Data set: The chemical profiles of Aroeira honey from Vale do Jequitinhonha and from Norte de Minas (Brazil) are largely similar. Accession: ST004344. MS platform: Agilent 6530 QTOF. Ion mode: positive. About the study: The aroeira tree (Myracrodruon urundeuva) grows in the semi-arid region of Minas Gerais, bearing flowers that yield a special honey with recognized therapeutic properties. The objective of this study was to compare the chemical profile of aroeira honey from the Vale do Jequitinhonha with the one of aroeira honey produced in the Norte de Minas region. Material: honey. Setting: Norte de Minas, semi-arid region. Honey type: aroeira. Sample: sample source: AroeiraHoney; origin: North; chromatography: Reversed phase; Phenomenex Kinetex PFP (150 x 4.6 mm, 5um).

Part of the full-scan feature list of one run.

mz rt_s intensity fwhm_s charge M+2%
252.829 70 2.6e3 2 - -
193.927 70 1.5e3 2 - -
105.033 70 1.1e3 16 - -
165.901 71 2.7e3 4 - -
441.799 71 1.3e3 4 - -
161.060 71 3.2e3 33 - -
419.315 71 2.4e3 29 - -
250.085 72 1.5e3 5 - -
381.143 73 3.1e3 4 1 -
149.057 73 2.4e3 10 - -
203.053 73 4.0e3 4 - -
179.070 73 2.1e3 9 - -
371.315 73 1.6e3 10 - -
392.289 74 2.0e3 8 - -
129.054 74 1.4e3 10 - -
167.034 75 2.3e3 41 - -
127.039 76 2.7e3 11 - -
110.072 76 1.8e3 10 - -
115.040 76 1.7e3 8 - -
134.941 76 1.6e3 6 - -
216.124 76 9.6e2 7 - -
111.044 77 1.7e3 26 - -
250.086 78 1.4e3 6 - -
114.065 79 1.1e3 12 - -
331.323 79 1.0e3 9 - -
558.433 79 1.3e3 6 - -
414.269 80 1.3e3 15 - -
125.023 80 1.2e3 5 - -
441.802 81 1.6e3 11 - -
118.086 82 2.4e3 30 - -
109.944 82 2.3e3 3 - -
329.174 82 1.3e3 9 - -
113.059 82 1.3e3 4 - -
125.927 82 1.2e3 2 - -
122.096 82 2.4e3 3 - -
123.117 82 1.1e3 10 - -
297.243 82 1.1e3 11 - -
121.029 83 3.8e3 11 - -
121.101 83 1.2e3 15 - -
273.183 83 1.4e3 7 - -
105.071 83 9.9e2 5 - -
213.183 83 9.7e2 4 - -
924.011 84 1.1e3 19 - -
151.028 84 9.7e2 5 - -
273.221 84 9.9e2 10 - -
140.959 85 1.5e3 3 - -
250.088 85 1.5e3 29 - -
234.151 86 1.0e3 5 - -
244.941 86 1.5e3 32 - -
381.145 87 3.1e3 54 - -
241.944 87 1.9e3 20 - -
219.048 87 1.0e3 24 - -
329.170 87 1.1e3 4 - -
133.065 88 9.6e2 11 - -
141.004 89 1.2e3 2 - -
127.072 89 1.1e3 5 - -
134.893 89 1.6e3 42 - -
371.318 90 1.2e3 4 - -
255.267 90 1.1e3 4 - -
193.930 90 1.0e3 14 - -
142.906 91 1.1e3 12 - -
157.008 92 1.0e3 33 - -
174.991 92 1.4e3 18 - -
126.949 93 1.2e3 2 - -
216.942 93 9.7e2 11 - -
331.319 94 1.1e3 17 - -
109.944 94 2.4e3 3 - -
105.035 94 1.6e3 3 - -
122.096 95 2.3e3 3 - -
125.928 95 1.5e3 2 - -
924.016 95 1.4e3 6 - -
353.303 95 1.1e3 17 - -
302.145 95 4.1e3 7 1 -
279.159 95 2.3e3 42 - -
329.173 95 1.6e3 9 - -
273.185 95 1.4e3 28 - -
297.240 95 1.2e3 7 - -
151.028 95 1.0e3 6 - -
152.980 96 1.6e3 44 - -
315.155 96 1.5e3 4 - -
113.060 96 1.2e3 3 - -
163.039 96 1.0e3 3 - -
109.101 96 1.7e3 5 - -
107.069 96 1.3e3 4 - -
141.000 96 1.2e3 3 - -
105.071 96 1.1e3 11 - -
106.972 97 1.2e3 10 - -
271.206 98 1.0e3 15 - -
241.944 99 1.9e3 41 - -
127.074 101 1.4e3 5 - -
240.942 102 2.4e3 55 - -
141.002 102 9.7e2 7 - -
108.914 104 1.2e3 8 - -
141.957 104 1.1e3 7 - -
140.956 105 2.2e3 39 - -
419.317 105 1.5e3 19 - -
234.146 105 9.7e2 10 - -
244.943 105 1.3e3 9 - -
232.134 107 2.3e3 72 - -
149.057 107 1.5e3 5 - -
244.940 108 1.4e3 5 - -
219.048 109 1.1e3 4 - -
353.303 109 1.3e3 19 1 -
120.907 109 9.8e2 4 - -
441.800 112 1.1e3 10 - -
125.927 112 1.2e3 3 - -
122.097 113 2.8e3 3 - -
109.944 113 1.8e3 3 - -
255.268 113 1.2e3 6 - -
121.029 114 4.4e3 6 - -
138.964 114 3.1e3 48 - -
315.157 114 1.5e3 8 - -
297.241 114 1.4e3 12 - -
151.031 114 1.3e3 10 - -
152.903 114 2.1e3 54 - -
271.262 114 1.1e3 7 - -
245.075 114 1.1e3 7 - -
329.172 115 1.4e3 6 - -
107.085 115 9.7e2 6 - -
279.160 115 2.5e3 15 - -
924.018 116 1.1e3 12 - -
161.096 116 1.0e3 6 - -
273.223 116 9.9e2 7 - -
110.009 116 1.8e3 7 - -
198.930 116 1.2e3 3 - -
219.048 116 1.2e3 6 - -
133.065 116 1.0e3 4 - -
166.958 117 1.6e3 7 - -
129.056 118 1.1e3 21 - -
133.062 118 1.0e3 17 - -
179.070 119 1.6e3 12 - -
392.289 119 1.4e3 28 - -
273.184 119 1.6e3 13 - -
279.162 120 1.4e3 6 - -
353.305 120 1.1e3 16 - -
243.942 120 1.0e3 15 - -
174.991 121 1.2e3 19 - -
234.149 121 1.0e3 11 - -
419.315 121 1.3e3 13 - -
279.159 122 1.7e3 7 - -
125.929 122 1.1e3 6 - -
122.097 123 2.3e3 4 - -
122.967 123 1.9e3 8 - -
149.062 123 1.7e3 9 - -
441.804 123 1.1e3 7 - -
124.962 123 9.8e2 10 - -
157.007 123 9.9e2 9 - -
250.088 124 1.1e3 10 - -
143.970 125 2.0e3 4 - -
204.887 125 1.8e3 5 - -
121.954 125 1.3e3 6 - -
118.993 125 1.1e3 5 - -
115.024 125 1.1e3 5 - -
101.977 125 4.2e3 4 - -
214.916 125 3.6e3 3 - -
181.903 125 2.8e3 4 - -
178.885 125 1.9e3 4 - -
155.020 125 1.9e3 3 - -
179.902 125 1.8e3 4 - -
110.975 125 1.7e3 10 - -
441.298 125 1.7e3 4 - -
244.942 125 1.7e3 22 - -
104.941 125 1.6e3 4 - -
129.021 125 1.6e3 5 - -
213.961 125 1.6e3 3 - -
141.003 125 1.3e3 10 - -
232.946 125 1.2e3 3 - -
156.960 125 1.1e3 6 - -
164.902 125 1.1e3 5 - -
425.215 125 1.0e3 4 - -
167.895 125 9.6e2 5 - -
188.912 126 3.6e3 5 - -
166.959 126 3.5e3 8 - -
143.056 126 3.5e3 3 - -
161.980 126 2.6e3 6 - -
234.935 126 2.5e3 3 - -
110.960 126 2.5e3 2 - -
180.901 126 2.5e3 3 - -
116.993 126 2.5e3 3 - -
128.025 126 2.3e3 3 - -
249.045 126 2.0e3 5 - -
190.909 126 1.9e3 3 - -
174.967 126 1.8e3 2 - -
185.961 126 1.8e3 2 - -
113.010 126 1.8e3 3 - -
114.970 126 1.4e3 6 - -
166.896 126 1.2e3 3 - -
347.134 126 1.2e3 4 - -
231.036 126 1.2e3 5 - -
192.934 126 1.2e3 5 - -
144.058 126 1.0e3 3 - -
393.297 126 2.9e3 4 1 -
100.955 126 2.4e3 7 - -
129.004 126 2.1e3 6 - -
122.950 126 1.3e3 6 - -
164.900 126 1.2e3 4 - -
265.034 126 1.1e3 4 - -
194.928 126 1.0e3 6 - -
162.906 126 1.0e3 4 - -
146.960 127 3.2e3 5 - -
